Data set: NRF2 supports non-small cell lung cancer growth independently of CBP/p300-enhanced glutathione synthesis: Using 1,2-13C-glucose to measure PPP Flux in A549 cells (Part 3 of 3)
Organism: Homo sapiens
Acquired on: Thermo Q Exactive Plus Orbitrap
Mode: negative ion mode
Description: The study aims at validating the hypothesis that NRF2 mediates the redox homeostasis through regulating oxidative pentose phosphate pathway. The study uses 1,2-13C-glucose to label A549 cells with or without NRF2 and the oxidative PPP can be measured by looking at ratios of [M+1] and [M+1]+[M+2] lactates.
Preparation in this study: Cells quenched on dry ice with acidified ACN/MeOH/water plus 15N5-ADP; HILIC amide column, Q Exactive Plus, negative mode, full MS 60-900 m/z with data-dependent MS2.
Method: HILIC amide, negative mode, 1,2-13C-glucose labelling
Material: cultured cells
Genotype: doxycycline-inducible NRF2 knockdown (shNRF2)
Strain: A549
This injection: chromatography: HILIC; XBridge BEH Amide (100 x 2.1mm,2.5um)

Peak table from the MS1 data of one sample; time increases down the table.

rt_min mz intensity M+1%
7.88 117.928 3.9e5 13
7.89 89.023 1.6e6 -
7.90 127.000 1.1e6 -
7.91 61.017 5.3e6 -
7.91 89.023 1.6e6 -
7.91 130.086 1.7e6 -
7.91 127.000 1.4e6 -
7.91 119.034 4.2e5 -
7.91 134.017 4.1e5 -
7.92 82.953 4.0e6 -
7.92 84.950 1.4e6 -
7.93 135.020 6.2e5 -
7.94 61.017 5.1e6 -
7.94 89.023 1.6e6 -
7.94 112.050 1.5e6 -
7.94 119.034 4.0e5 -
7.96 119.034 4.2e5 -
7.97 61.017 5.2e6 -
8.00 94.979 5.3e5 -
8.00 135.020 6.0e5 -
8.01 61.987 4.3e6 -
8.01 61.017 5.2e6 -
8.01 119.034 4.5e5 -
8.02 127.000 1.4e6 -
8.02 91.030 8.9e5 -
8.05 61.017 5.3e6 -
8.05 121.028 4.6e5 -
8.06 130.086 1.7e6 -
8.06 89.023 1.6e6 -
8.07 61.987 4.1e6 -
8.08 84.950 1.4e6 -
8.09 61.987 4.3e6 -
8.10 119.034 4.2e5 -
8.11 130.086 1.8e6 -
8.11 89.023 1.6e6 -
8.11 82.953 3.9e6 -
8.12 135.020 6.5e5 -
8.13 61.017 5.4e6 -
8.14 130.086 1.7e6 -
8.14 119.016 6.5e5 -
